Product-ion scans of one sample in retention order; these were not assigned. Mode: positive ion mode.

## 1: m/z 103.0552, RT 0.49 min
m/z 102.0491 I 7 | m/z 103.0545 I 100

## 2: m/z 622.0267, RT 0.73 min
m/z 137.0507 I 3 | m/z 258.1324 I 9 | m/z 267.9391 I 3 | m/z 276.1482 I 10 | m/z 277.1441 I 5 | m/z 287.9493 I 7 | m/z 309.9607 I 3 | m/z 331.9558 I 7 | m/z 333.9583 I 4 | m/z 373.9835 I 4 | m/z 394.9876 I 3 | m/z 413.9828 I 7 | m/z 415.9614 I 3 | m/z 439.1981 I 7 | m/z 477.9995 I 6 | m/z 540.0076 I 6 | m/z 601.2508 I 13 | m/z 622.0288 I 100

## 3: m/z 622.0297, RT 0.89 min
m/z 208.9675 I 4 | m/z 243.9472 I 6 | m/z 245.9416 I 4 | m/z 246.9349 I 4 | m/z 247.9279 I 5 | m/z 267.9405 I 5 | m/z 287.9448 I 4 | m/z 331.9557 I 6 | m/z 353.9530 I 4 | m/z 391.9878 I 3 | m/z 393.9652 I 4 | m/z 413.9781 I 5 | m/z 455.9863 I 4 | m/z 475.9874 I 5 | m/z 477.9857 I 6 | m/z 540.0082 I 13 | m/z 603.3398 I 4 | m/z 622.0285 I 100

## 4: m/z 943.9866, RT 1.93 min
m/z 186.9879 I 6 | m/z 306.0505 I 6 | m/z 362.9077 I 7 | m/z 492.3651 I 6 | m/z 559.0598 I 8 | m/z 560.5223 I 6 | m/z 606.8470 I 5 | m/z 701.2978 I 10 | m/z 735.0074 I 7 | m/z 761.8880 I 6 | m/z 761.9537 I 5 | m/z 806.8144 I 4 | m/z 830.7295 I 5 | m/z 837.8640 I 6 | m/z 848.5308 I 7 | m/z 852.4678 I 9 | m/z 883.0532 I 6 | m/z 943.9921 I 100

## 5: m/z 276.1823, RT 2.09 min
m/z 85.0275 I 8 | m/z 86.0336 I 5 | m/z 98.0661 I 5 | m/z 124.0062 I 6 | m/z 162.1178 I 5 | m/z 167.0013 I 6 | m/z 184.9494 I 7 | m/z 217.0657 I 4 | m/z 217.1031 I 13 | m/z 224.9372 I 6 | m/z 232.9941 I 7 | m/z 235.0559 I 6 | m/z 235.1688 I 8 | m/z 251.9975 I 4 | m/z 254.0197 I 4 | m/z 266.0412 I 4 | m/z 273.0085 I 6 | m/z 276.1805 I 100

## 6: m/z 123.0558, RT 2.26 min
m/z 80.0506 I 12 | m/z 123.0555 I 100

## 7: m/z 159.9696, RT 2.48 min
m/z 97.0466 I 7 | m/z 97.9585 I 10 | m/z 97.9731 I 23 | m/z 120.0253 I 10 | m/z 128.9436 I 10 | m/z 131.9726 I 20 | m/z 141.0835 I 10 | m/z 141.9564 I 28 | m/z 144.0009 I 7 | m/z 149.9866 I 5 | m/z 159.9690 I 100

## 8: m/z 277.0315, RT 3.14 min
m/z 84.0810 I 8 | m/z 101.0054 I 8 | m/z 105.0021 I 9 | m/z 129.1001 I 10 | m/z 132.0128 I 33 | m/z 144.1038 I 8 | m/z 146.0266 I 100 | m/z 146.0569 I 12 | m/z 148.0182 I 8 | m/z 153.0417 I 10 | m/z 154.9203 I 8 | m/z 194.0794 I 8 | m/z 201.0892 I 9 | m/z 205.1038 I 12 | m/z 230.1370 I 11 | m/z 264.1721 I 12 | m/z 266.1284 I 10 | m/z 277.0329 I 10

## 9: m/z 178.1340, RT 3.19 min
m/z 84.9587 I 7 | m/z 125.0622 I 11 | m/z 149.0137 I 3 | m/z 150.0143 I 12 | m/z 159.0131 I 7 | m/z 166.8953 I 7 | m/z 167.1997 I 3 | m/z 178.1341 I 100

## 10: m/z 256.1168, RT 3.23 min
m/z 85.0319 I 8 | m/z 107.0529 I 8 | m/z 110.0645 I 9 | m/z 120.0727 I 7 | m/z 136.0730 I 8 | m/z 148.0770 I 8 | m/z 150.0097 I 11 | m/z 153.0681 I 6 | m/z 172.9059 I 10 | m/z 180.1022 I 11 | m/z 183.0872 I 11 | m/z 186.9896 I 10 | m/z 200.0540 I 8 | m/z 209.0907 I 8 | m/z 211.1690 I 10 | m/z 241.1066 I 10 | m/z 254.0698 I 7 | m/z 256.1173 I 100

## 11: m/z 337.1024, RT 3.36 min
m/z 110.0696 I 89 | m/z 120.0813 I 47 | m/z 129.1069 I 49 | m/z 136.0775 I 58 | m/z 144.0650 I 60 | m/z 162.0580 I 100 | m/z 177.0876 I 55 | m/z 178.0831 I 53 | m/z 188.0665 I 80 | m/z 189.0806 I 56 | m/z 209.1415 I 60 | m/z 241.9762 I 62 | m/z 273.1779 I 51 | m/z 296.0675 I 49 | m/z 315.0929 I 78 | m/z 317.0874 I 56 | m/z 324.8446 I 55 | m/z 335.1390 I 85

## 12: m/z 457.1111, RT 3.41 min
m/z 86.0992 I 9 | m/z 129.1016 I 18 | m/z 191.0389 I 9 | m/z 243.0827 I 25 | m/z 245.0467 I 10 | m/z 259.0666 I 11 | m/z 296.0796 I 11 | m/z 315.1422 I 14 | m/z 358.1422 I 10 | m/z 359.1327 I 21 | m/z 363.0548 I 11 | m/z 398.1942 I 12 | m/z 409.1587 I 10 | m/z 414.1080 I 14 | m/z 439.1014 I 26 | m/z 449.2397 I 12 | m/z 455.2392 I 13 | m/z 457.1100 I 100

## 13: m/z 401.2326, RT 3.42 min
m/z 84.0809 I 18 | m/z 85.0270 I 15 | m/z 86.0968 I 34 | m/z 129.1048 I 13 | m/z 147.1127 I 11 | m/z 170.1356 I 12 | m/z 186.1421 I 12 | m/z 212.0311 I 11 | m/z 217.0820 I 13 | m/z 230.1568 I 17 | m/z 245.0781 I 16 | m/z 282.9782 I 12 | m/z 289.1283 I 11 | m/z 364.2270 I 14 | m/z 374.1827 I 18 | m/z 394.8701 I 17 | m/z 397.1888 I 16 | m/z 401.2357 I 100

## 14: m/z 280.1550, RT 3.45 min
m/z 85.0280 I 34 | m/z 91.8685 I 9 | m/z 133.9617 I 7 | m/z 146.0598 I 10 | m/z 149.0245 I 8 | m/z 161.0561 I 11 | m/z 166.0402 I 15 | m/z 179.0526 I 12 | m/z 189.0839 I 7 | m/z 201.0397 I 15 | m/z 203.1108 I 9 | m/z 214.9282 I 12 | m/z 221.0806 I 28 | m/z 232.9929 I 8 | m/z 237.0541 I 8 | m/z 263.2357 I 8 | m/z 264.0960 I 14 | m/z 280.1581 I 100

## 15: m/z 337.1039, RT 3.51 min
m/z 126.9401 I 9 | m/z 127.0946 I 9 | m/z 147.0803 I 7 | m/z 147.1176 I 11 | m/z 173.0685 I 8 | m/z 173.1262 I 9 | m/z 180.1129 I 10 | m/z 214.0877 I 7 | m/z 216.0228 I 9 | m/z 219.9748 I 8 | m/z 222.1232 I 9 | m/z 230.1480 I 8 | m/z 247.0153 I 9 | m/z 247.1260 I 9 | m/z 264.0841 I 13 | m/z 321.0994 I 8 | m/z 335.1537 I 9 | m/z 337.1068 I 100

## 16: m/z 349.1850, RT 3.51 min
m/z 84.0815 I 18 | m/z 86.0975 I 16 | m/z 108.0752 I 16 | m/z 164.0737 I 11 | m/z 166.1155 I 11 | m/z 182.1174 I 11 | m/z 198.1231 I 14 | m/z 199.1813 I 25 | m/z 202.0607 I 10 | m/z 229.1008 I 10 | m/z 278.1592 I 11 | m/z 283.9968 I 10 | m/z 303.0338 I 11 | m/z 310.2043 I 11 | m/z 340.1298 I 12 | m/z 347.1819 I 12 | m/z 347.2198 I 12 | m/z 349.1841 I 100

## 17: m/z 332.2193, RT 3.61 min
m/z 88.0408 I 8 | m/z 116.0731 I 10 | m/z 130.0519 I 8 | m/z 137.0276 I 9 | m/z 149.0575 I 20 | m/z 170.1101 I 8 | m/z 173.1285 I 34 | m/z 201.1221 I 100 | m/z 215.1393 I 17 | m/z 233.1489 I 58 | m/z 233.9726 I 8 | m/z 234.1520 I 9 | m/z 235.0494 I 8 | m/z 314.2038 I 8 | m/z 318.3732 I 10 | m/z 325.1072 I 8 | m/z 330.4099 I 10 | m/z 332.2149 I 87

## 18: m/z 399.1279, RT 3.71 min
m/z 84.0854 I 10 | m/z 110.0749 I 21 | m/z 120.0817 I 14 | m/z 268.0877 I 10 | m/z 269.1427 I 9 | m/z 286.1806 I 9 | m/z 316.1595 I 15 | m/z 329.1743 I 11 | m/z 356.1409 I 11 | m/z 360.0606 I 11 | m/z 369.8610 I 11 | m/z 383.8289 I 14 | m/z 384.8441 I 10 | m/z 388.1355 I 9 | m/z 388.7077 I 9 | m/z 397.0040 I 13 | m/z 397.1955 I 13 | m/z 399.1310 I 100

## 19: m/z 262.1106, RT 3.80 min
m/z 81.0729 I 7 | m/z 85.0310 I 8 | m/z 86.0349 I 8 | m/z 97.0122 I 15 | m/z 121.0648 I 7 | m/z 123.0292 I 7 | m/z 132.0120 I 29 | m/z 140.1080 I 8 | m/z 158.1115 I 7 | m/z 167.0514 I 7 | m/z 179.1467 I 7 | m/z 184.0835 I 7 | m/z 238.0511 I 6 | m/z 240.9754 I 6 | m/z 244.0454 I 8 | m/z 245.0868 I 19 | m/z 247.7764 I 7 | m/z 262.1126 I 100

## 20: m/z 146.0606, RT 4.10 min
m/z 91.0567 I 14 | m/z 93.0138 I 17 | m/z 107.8961 I 5 | m/z 118.0673 I 55 | m/z 121.9659 I 13 | m/z 122.0197 I 18 | m/z 128.0490 I 6 | m/z 136.0177 I 16 | m/z 142.0331 I 11 | m/z 146.0608 I 100

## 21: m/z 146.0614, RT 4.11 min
m/z 86.0974 I 14 | m/z 118.0656 I 45 | m/z 119.0712 I 10 | m/z 122.0215 I 21 | m/z 146.0589 I 100

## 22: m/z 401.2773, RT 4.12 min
m/z 86.0964 I 46 | m/z 87.0996 I 13 | m/z 143.1200 I 17 | m/z 169.1422 I 13 | m/z 171.1127 I 12 | m/z 178.0692 I 12 | m/z 185.1658 I 89 | m/z 189.1247 I 26 | m/z 213.1613 I 100 | m/z 214.1634 I 33 | m/z 221.0230 I 11 | m/z 302.2028 I 15 | m/z 379.1290 I 11 | m/z 384.2390 I 17 | m/z 395.9593 I 11 | m/z 399.2020 I 16 | m/z 399.2686 I 14 | m/z 401.2782 I 89

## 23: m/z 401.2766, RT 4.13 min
m/z 86.0983 I 32 | m/z 116.0739 I 9 | m/z 131.0039 I 12 | m/z 131.9701 I 10 | m/z 143.1156 I 8 | m/z 147.0783 I 7 | m/z 155.0169 I 8 | m/z 185.1664 I 28 | m/z 189.1225 I 17 | m/z 213.1600 I 100 | m/z 253.1578 I 7 | m/z 266.1479 I 7 | m/z 270.1852 I 26 | m/z 275.6956 I 10 | m/z 285.1819 I 9 | m/z 302.2119 I 12 | m/z 399.1278 I 8 | m/z 401.2795 I 71

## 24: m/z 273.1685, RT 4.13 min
m/z 113.0617 I 14 | m/z 115.0291 I 10 | m/z 130.0889 I 11 | m/z 131.0927 I 13 | m/z 132.9635 I 10 | m/z 144.1040 I 11 | m/z 171.0353 I 9 | m/z 185.0158 I 14 | m/z 191.0733 I 10 | m/z 208.1345 I 12 | m/z 221.0804 I 14 | m/z 221.8887 I 9 | m/z 227.0812 I 9 | m/z 228.0853 I 13 | m/z 233.9843 I 10 | m/z 236.1267 I 9 | m/z 255.1148 I 11 | m/z 273.1660 I 100

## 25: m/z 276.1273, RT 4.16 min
m/z 113.0429 I 9 | m/z 130.0643 I 12 | m/z 132.0081 I 10 | m/z 137.0288 I 12 | m/z 141.9918 I 10 | m/z 157.1030 I 13 | m/z 159.0950 I 19 | m/z 167.1252 I 9 | m/z 170.0610 I 12 | m/z 172.1354 I 21 | m/z 180.0326 I 13 | m/z 181.0702 I 8 | m/z 188.0707 I 22 | m/z 189.0588 I 10 | m/z 231.1157 I 21 | m/z 234.9887 I 9 | m/z 259.1074 I 15 | m/z 276.1269 I 100

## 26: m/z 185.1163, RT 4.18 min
m/z 102.0674 I 6 | m/z 113.9622 I 7 | m/z 127.0962 I 8 | m/z 131.0486 I 6 | m/z 138.0976 I 10 | m/z 143.9939 I 7 | m/z 159.9642 I 9 | m/z 163.1176 I 10 | m/z 185.1162 I 100

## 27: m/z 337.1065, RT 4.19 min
m/z 85.0722 I 16 | m/z 86.0952 I 9 | m/z 119.0532 I 11 | m/z 119.0905 I 10 | m/z 133.0334 I 14 | m/z 144.1257 I 14 | m/z 151.1018 I 17 | m/z 179.0570 I 11 | m/z 193.0166 I 11 | m/z 201.0573 I 11 | m/z 223.1604 I 11 | m/z 265.1163 I 16 | m/z 282.0908 I 14 | m/z 297.1538 I 10 | m/z 307.1571 I 11 | m/z 314.1805 I 11 | m/z 335.1455 I 14 | m/z 337.1087 I 100

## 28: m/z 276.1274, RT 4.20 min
m/z 81.0722 I 16 | m/z 144.0017 I 12 | m/z 151.9789 I 12 | m/z 155.1069 I 24 | m/z 159.0914 I 45 | m/z 170.0640 I 12 | m/z 183.1122 I 13 | m/z 198.1027 I 12 | m/z 222.0506 I 12 | m/z 231.1194 I 70 | m/z 244.0943 I 13 | m/z 246.1366 I 13 | m/z 255.9904 I 14 | m/z 259.0725 I 15 | m/z 259.1396 I 15 | m/z 264.1407 I 12 | m/z 272.1087 I 16 | m/z 276.1252 I 100

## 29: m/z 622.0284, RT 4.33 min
m/z 116.0830 I 4 | m/z 226.1566 I 6 | m/z 247.1577 I 4 | m/z 274.9305 I 5 | m/z 287.9499 I 10 | m/z 321.1367 I 7 | m/z 331.9548 I 7 | m/z 332.9694 I 4 | m/z 352.9398 I 5 | m/z 413.9846 I 8 | m/z 414.9671 I 5 | m/z 448.7486 I 5 | m/z 518.8094 I 4 | m/z 540.0092 I 10 | m/z 618.8317 I 12 | m/z 619.3425 I 10 | m/z 619.5963 I 4 | m/z 622.0300 I 100

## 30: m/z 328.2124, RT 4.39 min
m/z 97.1024 I 20 | m/z 105.0692 I 9 | m/z 157.1006 I 10 | m/z 163.0112 I 7 | m/z 171.0089 I 8 | m/z 181.0746 I 10 | m/z 190.0519 I 9 | m/z 191.0367 I 7 | m/z 195.9674 I 11 | m/z 203.0212 I 8 | m/z 228.0711 I 8 | m/z 251.1173 I 10 | m/z 257.0804 I 8 | m/z 258.9862 I 9 | m/z 262.9708 I 7 | m/z 269.9003 I 8 | m/z 313.2006 I 8 | m/z 328.2093 I 100

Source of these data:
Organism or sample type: Mus musculus
Mass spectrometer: maXis
Treatment: control with PIC
Material: placenta
Title: CalTech murine model autism study
Accession: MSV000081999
